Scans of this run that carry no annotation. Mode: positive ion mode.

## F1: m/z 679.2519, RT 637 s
#ProductMz,norm. int. (%)
337.106,44
338.113,6
339.109,2
365.137,100
366.141,27
367.140,3

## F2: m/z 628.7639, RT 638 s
#ProductMz,norm. int. (%)
99.082,3
108.086,3
115.076,4
117.091,4
155.080,6
174.074,11
175.070,4
175.135,4
203.093,12
204.094,4
209.035,4
232.112,8
233.114,3
247.050,4
249.062,5
261.134,6
290.153,2
307.103,3
317.172,3
331.212,3
365.144,4
371.237,3
380.246,4
438.294,3
447.295,4
496.328,3
505.335,6
539.276,5
563.379,5
564.379,4
597.318,4
621.419,8
622.432,3
625.504,9
626.508,13
628.763,100

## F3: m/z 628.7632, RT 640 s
#ProductMz,norm. int. (%)
99.081,4
117.092,7
155.080,10
174.071,9
175.071,4
175.133,4
203.094,10
204.091,6
209.034,4
232.114,11
233.115,3
233.176,3
247.047,3
249.061,5
251.053,3
261.135,6
262.130,4
290.157,4
317.173,7
365.148,5
380.244,3
389.252,6
409.265,3
438.293,3
447.292,8
467.314,4
467.810,3
481.231,3
496.335,4
505.331,6
563.382,6
597.319,4
621.423,8
625.504,6
626.509,4
628.763,100

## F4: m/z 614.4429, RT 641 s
#ProductMz,norm. int. (%)
79.069,11
81.032,16
87.045,54
99.081,60
101.098,16
108.086,100
115.076,58
117.092,90
137.108,55
157.122,82
166.129,57
175.134,69
176.136,13
177.115,9
186.124,26
195.152,14
215.152,10
215.163,10
233.174,35
291.220,11
313.198,20
331.210,19
371.239,12
387.239,15
389.255,44
390.250,12
429.282,17
430.285,8
447.294,43
448.299,13
503.326,12
505.336,58
506.342,17
561.368,15
563.377,37
564.381,12

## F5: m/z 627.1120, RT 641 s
#ProductMz,norm. int. (%)
99.081,5
117.092,8
155.079,10
157.119,4
174.073,15
175.071,6
175.134,7
203.093,16
204.091,6
232.114,18
233.113,5
249.063,8
261.137,8
290.159,5
307.103,6
313.200,4
317.174,4
331.210,5
365.152,4
371.243,4
380.246,4
389.251,12
409.269,6
438.292,7
447.296,11
467.311,5
496.333,4
505.339,9
539.276,6
542.015,7
563.378,9
621.421,10
623.032,10
624.036,100
625.039,13
625.505,9

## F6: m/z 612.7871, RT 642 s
#ProductMz,norm. int. (%)
59.055,11
79.066,18
81.032,11
87.045,48
99.081,45
108.086,97
115.077,53
117.092,100
118.092,10
137.107,56
157.123,67
166.127,40
175.134,68
176.139,11
195.149,20
215.164,10
233.176,36
234.176,10
255.156,12
273.166,9
291.220,14
313.195,11
331.208,21
371.242,19
389.253,58
390.258,10
429.284,11
447.293,51
448.299,18
487.327,12
505.334,46
506.344,10
561.354,12
563.379,45
564.385,11
609.747,13

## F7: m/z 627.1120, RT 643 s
#ProductMz,norm. int. (%)
99.082,7
117.092,12
155.079,14
174.073,24
175.070,8
175.131,9
203.093,21
204.092,7
232.115,20
233.111,6
233.176,7
249.063,8
261.136,13
262.135,6
290.158,7
307.100,6
313.194,6
351.227,8
380.254,7
389.251,18
409.268,9
423.191,6
438.292,7
447.293,17
467.309,10
505.335,10
539.274,8
542.015,9
560.024,6
563.376,9
621.419,10
622.425,6
623.030,13
624.034,100
625.036,15
625.503,11

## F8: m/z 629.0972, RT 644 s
#ProductMz,norm. int. (%)
117.093,5
155.080,3
174.073,8
175.071,4
175.134,4
186.125,3
203.094,7
204.091,5
209.033,4
232.114,6
233.114,3
247.047,4
249.063,6
261.135,5
290.155,3
305.090,3
307.104,3
313.200,3
331.210,3
365.147,5
389.251,7
409.267,5
423.190,3
438.289,3
447.292,10
467.312,3
481.232,3
496.332,4
505.335,7
506.341,2
539.274,3
563.374,6
597.318,2
621.419,11
622.423,2
629.098,100

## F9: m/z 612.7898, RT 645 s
#ProductMz,norm. int. (%)
79.065,14
81.034,12
87.045,49
99.082,52
101.097,9
108.087,100
115.076,33
117.092,72
118.097,10
137.107,45
157.084,7
157.123,54
166.128,37
175.133,73
177.118,9
186.123,9
195.148,13
224.170,7
233.175,35
291.216,14
313.197,16
331.207,18
371.245,12
389.252,30
390.254,12
447.294,45
448.294,8
487.329,7
505.339,40
506.340,11
545.373,8
563.377,33
564.378,8
609.339,9
609.754,7
610.083,9

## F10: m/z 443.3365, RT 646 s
#ProductMz,norm. int. (%)
179.064,2
259.035,3
315.096,5
333.107,3
389.173,7
441.320,4
443.335,100

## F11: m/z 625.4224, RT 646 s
#ProductMz,norm. int. (%)
331.954,1
393.971,2
413.978,2
415.973,1
455.988,2
475.995,3
477.991,4
540.008,11
541.011,2
558.019,3
622.031,100
623.034,24

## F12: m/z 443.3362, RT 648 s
#ProductMz,norm. int. (%)
105.036,2
179.066,3
259.034,4
315.074,3
315.102,5
333.115,2
371.164,3
389.175,7
441.324,2
443.335,100

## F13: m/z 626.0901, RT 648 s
#ProductMz,norm. int. (%)
117.092,1
203.093,1
261.135,1
393.969,1
394.973,1
413.979,1
456.990,1
476.996,1
477.993,2
478.990,3
540.007,3
541.011,9
542.012,2
559.022,3
622.031,11
623.034,100
624.036,19

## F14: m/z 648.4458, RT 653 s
#ProductMz,norm. int. (%)
117.093,7
155.080,4
157.124,3
174.073,5
175.132,3
186.123,3
203.093,3
209.034,3
232.115,7
233.112,4
249.064,3
261.135,3
313.200,3
331.211,5
337.107,15
351.224,3
365.147,3
371.242,4
380.256,3
389.250,6
409.267,5
409.771,3
438.288,4
438.792,3
445.277,2
447.293,9
467.315,4
467.816,3
496.329,3
505.341,4
525.354,4
563.379,5
597.318,3
621.421,5
622.424,2
648.446,100

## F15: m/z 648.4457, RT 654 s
#ProductMz,norm. int. (%)
115.075,3
117.092,6
155.079,3
174.071,6
175.132,3
186.124,3
203.093,5
204.091,3
209.032,3
232.114,7
233.113,4
233.175,3
249.066,4
261.135,4
307.107,3
313.198,3
331.207,4
337.106,11
371.242,2
380.250,4
389.254,7
409.268,4
438.290,7
438.792,3
447.292,7
448.301,2
467.310,4
496.330,4
496.837,3
505.336,8
539.272,3
563.378,4
564.383,3
621.422,9
622.418,3
648.446,100

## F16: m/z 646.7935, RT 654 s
#ProductMz,norm. int. (%)
117.092,61
155.080,61
157.123,30
174.072,71
175.068,29
175.134,75
203.093,71
204.093,34
232.114,80
233.176,38
249.063,35
261.137,56
331.211,35
337.103,67
351.226,31
380.247,68
389.254,81
409.269,63
409.769,35
438.290,83
438.789,35
447.296,100
448.294,26
467.312,54
496.335,49
505.336,93
506.342,31
525.359,42
539.271,32
554.372,27
563.378,93
564.381,32
597.321,30
612.408,28
621.419,83
622.421,46

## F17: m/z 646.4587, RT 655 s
#ProductMz,norm. int. (%)
115.076,28
117.092,74
155.080,32
157.105,25
157.123,28
174.072,50
175.070,23
175.135,42
186.124,31
203.093,79
232.114,67
233.114,26
249.064,39
261.134,34
313.201,24
331.213,26
337.105,33
351.225,33
380.248,58
389.250,74
409.269,48
409.770,30
438.290,59
438.796,32
447.292,100
467.309,55
467.815,29
496.329,35
496.832,21
505.337,77
506.341,23
525.354,24
563.377,51
564.382,22
621.421,76
622.424,24

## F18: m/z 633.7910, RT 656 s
#ProductMz,norm. int. (%)
81.032,12
87.046,26
99.082,35
101.096,9
108.087,94
115.076,41
117.092,100
137.108,34
157.122,50
159.136,8
166.129,50
175.133,62
177.119,8
186.125,14
195.149,21
215.144,16
233.174,26
291.215,11
313.197,11
331.211,8
371.242,15
387.240,8
389.254,38
390.253,7
429.281,10
430.281,7
447.294,45
448.295,13
487.330,7
503.320,7
505.336,33
506.338,10
545.362,10
563.377,42
564.380,7
621.419,29

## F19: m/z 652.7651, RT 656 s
#ProductMz,norm. int. (%)
99.083,16
117.093,14
155.079,15
174.073,43
203.095,49
209.031,26
232.114,42
233.113,22
247.047,20
249.064,32
251.060,13
261.135,19
262.134,13
290.159,19
305.087,19
307.106,25
337.105,100
338.108,16
347.137,16
365.145,30
389.253,15
423.190,25
447.298,26
481.234,17
505.334,30
539.270,28
540.277,14
563.377,35
564.381,14
597.312,19
621.423,32
622.423,16
648.782,19
649.114,68
649.450,80
649.779,22

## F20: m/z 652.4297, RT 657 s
#ProductMz,norm. int. (%)
117.091,9
155.079,8
174.073,22
175.071,16
203.093,22
204.094,12
207.016,9
209.031,25
232.114,18
233.111,11
247.047,14
249.061,27
251.057,12
261.136,11
290.157,8
305.093,9
307.106,18
337.105,55
338.111,12
363.135,10
365.146,13
389.250,8
423.193,17
447.290,10
481.231,15
505.341,12
539.274,14
541.267,9
563.378,23
597.316,11
621.420,19
648.452,14
648.781,95
649.114,100
649.448,41
649.783,14

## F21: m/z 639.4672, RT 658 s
#ProductMz,norm. int. (%)
99.083,16
115.077,20
117.091,56
157.103,33
157.123,33
175.133,44
186.124,24
233.175,26
313.200,28
331.208,30
351.228,28
351.730,14
371.243,33
380.245,58
380.753,26
389.251,53
409.270,73
409.767,24
429.285,16
438.289,87
438.787,16
445.284,14
447.296,100
448.299,22
467.308,51
467.810,15
468.313,17
496.333,47
496.830,35
505.337,67
525.357,15
525.854,23
554.378,24
563.378,55
564.381,18
621.418,38

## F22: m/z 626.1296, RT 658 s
#ProductMz,norm. int. (%)
87.046,1
99.082,1
115.075,2
117.093,4
157.123,1
175.133,2
331.953,1
393.972,1
394.975,1
415.976,1
475.995,1
476.994,2
477.993,2
478.994,2
540.009,3
541.010,9
542.011,2
559.023,3
622.031,11
623.034,100
624.036,23

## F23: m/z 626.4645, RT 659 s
#ProductMz,norm. int. (%)
87.045,3
99.081,2
108.087,1
115.076,2
117.091,4
157.124,1
175.132,2
351.965,1
393.968,2
394.974,2
413.979,1
414.986,2
415.975,2
456.990,1
476.995,2
477.988,2
478.993,4
540.011,3
541.011,11
542.010,2
559.020,4
560.025,1
622.030,4
623.035,100
624.036,29

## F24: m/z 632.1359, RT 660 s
#ProductMz,norm. int. (%)
79.067,13
81.033,20
87.046,32
99.081,53
100.084,7
101.098,9
108.086,100
115.076,62
117.092,98
118.096,8
137.108,42
157.121,45
166.128,33
175.133,80
177.119,9
186.127,18
195.148,17
233.174,42
287.359,7
291.217,12
313.199,13
331.209,14
353.234,8
371.241,7
389.252,38
390.256,8
447.293,51
448.295,17
487.325,11
505.337,44
506.341,13
563.378,27
564.379,9
619.403,9
621.421,39
622.424,16

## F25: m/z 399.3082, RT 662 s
#ProductMz,norm. int. (%)
95.087,4
115.964,3
117.960,4
133.976,5
135.118,3
147.118,10
149.135,2
161.133,5
175.147,3
396.421,7
397.377,2
397.426,4
399.310,100

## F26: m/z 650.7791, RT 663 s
#ProductMz,norm. int. (%)
99.082,2
117.093,3
155.080,3
174.073,8
175.134,2
203.094,7
209.031,5
232.114,4
233.117,3
247.046,4
249.063,4
261.136,5
290.160,2
305.090,2
307.106,5
309.100,2
337.104,15
338.109,2
365.145,4
366.155,2
389.252,4
423.187,3
447.296,5
481.229,5
505.333,4
539.272,3
541.269,2
563.381,6
564.381,2
597.322,2
621.419,5
622.425,3
648.111,85
648.445,100
648.780,64
649.115,25

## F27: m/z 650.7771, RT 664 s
#ProductMz,norm. int. (%)
108.087,2
115.079,3
117.092,3
137.110,2
174.072,8
175.133,2
203.093,3
204.090,3
209.029,3
232.114,3
233.115,2
247.047,4
249.063,4
251.057,2
307.104,5
337.106,27
338.110,3
367.137,2
389.255,3
423.192,4
424.196,2
447.290,4
481.238,2
505.336,5
539.270,2
563.379,4
564.390,2
597.328,3
619.401,2
621.413,7
622.427,2
648.112,87
648.236,2
648.447,100
648.781,63
649.115,22

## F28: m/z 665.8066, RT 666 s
#ProductMz,norm. int. (%)
99.082,25
115.075,38
117.090,44
155.081,20
157.125,27
161.084,25
174.071,62
175.133,24
186.127,34
203.084,24
204.091,43
232.117,32
261.137,38
290.156,24
331.214,18
342.723,20
351.228,19
351.723,19
380.249,46
380.750,22
387.237,19
389.256,32
409.271,30
409.766,22
423.189,18
438.288,34
447.297,73
456.264,18
467.312,38
505.336,50
554.369,19
563.378,53
619.403,18
621.428,32
622.427,31
663.469,100

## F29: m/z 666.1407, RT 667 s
#ProductMz,norm. int. (%)
115.076,27
117.093,68
155.078,46
157.104,35
157.122,32
174.073,33
175.133,41
186.123,23
203.092,45
232.114,38
233.115,24
233.175,39
261.135,36
313.200,29
331.213,36
351.226,23
365.135,20
371.239,19
380.250,48
389.250,59
409.269,58
429.283,31
438.292,45
438.790,31
447.291,100
467.311,41
467.814,40
496.338,36
496.834,29
505.335,61
525.357,38
539.270,20
563.374,57
621.420,44
622.425,24
663.467,74

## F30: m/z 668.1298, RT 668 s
#ProductMz,norm. int. (%)
117.092,10
157.106,7
157.122,6
174.073,11
175.132,5
186.126,6
209.032,5
232.114,10
233.179,4
249.058,5
261.141,6
307.104,4
313.204,6
331.213,5
365.148,5
380.248,10
380.748,5
389.252,14
409.273,9
409.776,5
438.290,9
438.792,7
445.280,5
447.292,18
467.313,9
467.817,5
496.330,5
496.835,6
503.319,5
505.333,10
525.355,5
563.379,10
564.383,4
597.319,4
621.423,11
668.127,100

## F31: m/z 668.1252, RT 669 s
#ProductMz,norm. int. (%)
99.081,4
115.077,3
117.091,10
174.072,5
175.132,5
186.127,3
203.093,4
232.114,5
233.177,5
249.064,5
313.199,5
331.206,4
351.229,4
365.144,4
371.242,5
380.250,5
389.251,12
409.270,10
409.772,4
438.292,11
438.793,4
447.294,14
448.293,5
467.310,10
467.812,4
496.329,7
505.336,9
506.338,4
525.350,6
525.859,4
554.377,5
563.379,11
564.375,4
621.424,10
622.427,5
668.127,100

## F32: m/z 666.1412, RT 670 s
#ProductMz,norm. int. (%)
115.076,29
117.092,74
157.122,22
174.071,30
175.133,57
186.124,37
203.092,28
232.115,42
233.176,27
261.136,32
313.202,27
331.210,27
342.219,24
351.224,28
371.245,25
380.248,62
380.750,24
389.251,100
409.268,54
409.772,27
438.290,66
438.790,32
447.295,90
448.299,23
467.311,71
496.333,59
496.836,25
505.336,69
506.339,23
525.351,29
554.378,33
563.380,65
564.381,23
621.422,79
622.423,27
663.467,37

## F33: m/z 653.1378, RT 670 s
#ProductMz,norm. int. (%)
81.032,9
87.045,28
99.081,22
108.087,49
115.076,22
117.093,45
137.107,20
157.122,32
159.138,7
166.128,12
174.073,7
175.133,34
176.137,6
186.124,13
195.147,7
215.163,7
224.173,7
233.173,22
234.181,6
247.043,7
249.063,5
313.208,5
331.207,15
337.106,100
338.111,24
389.254,22
390.252,5
447.293,29
448.297,7
505.335,19
506.333,9
561.373,5
563.379,22
564.391,7
621.412,13
622.423,7

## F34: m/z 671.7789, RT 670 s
#ProductMz,norm. int. (%)
99.081,5
115.075,4
117.093,5
155.079,5
174.072,17
175.072,7
175.132,5
203.094,10
209.030,6
232.115,12
233.113,6
247.049,5
249.064,10
251.060,7
261.134,8
290.155,4
305.091,4
307.106,13
309.103,6
365.144,9
367.145,5
389.252,5
423.189,6
447.292,11
481.233,13
505.337,9
539.272,9
563.377,11
597.312,11
621.417,12
655.363,7
667.795,16
668.128,100
668.463,88
668.797,33
669.128,8

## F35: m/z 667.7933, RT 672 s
#ProductMz,norm. int. (%)
99.081,3
117.091,5
174.072,4
175.133,5
186.125,4
203.094,3
204.092,2
232.116,3
247.048,2
249.064,3
261.133,3
313.200,3
331.211,4
351.228,4
371.241,2
380.247,4
389.252,7
409.268,5
409.770,3
438.290,8
438.790,3
447.294,8
448.297,3
467.311,5
467.812,3
496.330,5
496.839,3
505.334,6
506.338,3
525.352,4
525.854,2
563.379,6
564.382,2
621.421,8
622.424,3
667.793,100

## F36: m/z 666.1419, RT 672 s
#ProductMz,norm. int. (%)
87.045,28
117.092,67
155.079,27
157.104,33
174.071,29
175.133,43
186.124,39
203.094,28
232.114,43
233.176,33
261.136,41
313.199,38
331.209,30
351.225,29
371.238,27
380.247,56
389.250,78
409.271,80
409.770,37
438.289,75
438.792,44
447.295,100
448.300,25
467.310,63
467.812,36
496.333,54
496.835,47
505.334,96
506.336,24
525.357,25
525.858,22
554.371,25
563.375,100
564.379,25
621.420,96
622.424,31

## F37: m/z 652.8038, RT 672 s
#ProductMz,norm. int. (%)
79.068,6
81.032,6
87.046,28
99.081,26
101.097,6
108.087,79
115.076,27
117.092,57
137.108,34
157.123,37
159.141,11
166.129,38
175.133,41
186.126,19
195.149,9
215.147,7
224.168,7
233.175,40
273.172,7
291.217,13
331.209,9
337.105,100
338.110,25
371.238,8
389.253,24
390.262,6
429.281,5
447.294,33
487.329,13
505.338,20
506.341,7
507.343,8
563.381,19
564.393,10
619.408,6
621.419,25

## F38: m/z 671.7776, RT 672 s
#ProductMz,norm. int. (%)
115.075,4
117.092,6
155.080,4
174.072,11
175.071,4
203.097,11
209.033,6
211.030,5
232.114,7
247.047,7
249.063,12
251.058,5
261.135,7
290.155,4
305.088,4
307.103,7
309.102,4
365.146,6
367.140,6
389.254,6
423.186,9
447.299,9
481.231,7
505.341,7
539.272,7
541.271,4
563.378,11
564.374,6
597.318,10
621.420,12
655.355,7
667.791,16
668.128,100
668.464,73
668.794,39
669.130,11

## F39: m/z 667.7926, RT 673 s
#ProductMz,norm. int. (%)
99.082,2
117.092,5
157.104,2
157.122,2
174.072,4
175.133,4
186.126,3
203.092,4
232.114,3
247.047,2
249.061,2
261.136,3
313.196,3
331.208,3
351.225,3
365.144,2
371.243,2
380.251,4
389.251,6
409.267,6
409.768,3
438.291,5
447.292,7
448.298,3
467.314,5
467.814,2
496.331,6
496.833,3
505.334,8
525.352,3
525.856,2
563.378,6
564.382,2
621.419,9
622.423,2
667.793,100

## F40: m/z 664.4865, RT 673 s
#ProductMz,norm. int. (%)
99.081,21
115.077,17
117.092,57
157.104,28
174.073,18
175.134,45
186.124,18
203.094,22
232.115,30
233.177,23
313.199,35
331.213,22
342.222,24
351.227,26
371.242,26
380.247,48
380.750,21
389.252,75
390.257,17
409.269,56
409.767,34
438.290,62
438.792,28
439.293,18
447.293,100
448.297,21
467.311,44
467.813,35
496.331,59
496.833,26
505.335,83
525.355,28
554.375,25
563.377,65
564.381,18
621.420,65

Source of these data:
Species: Homo sapiens
Mass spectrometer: maXis
Preparation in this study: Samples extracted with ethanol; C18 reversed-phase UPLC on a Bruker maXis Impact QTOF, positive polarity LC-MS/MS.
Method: C18 RP-UPLC maXis Impact positive mode
Material: feces
Clinical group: healthy late preterm infant
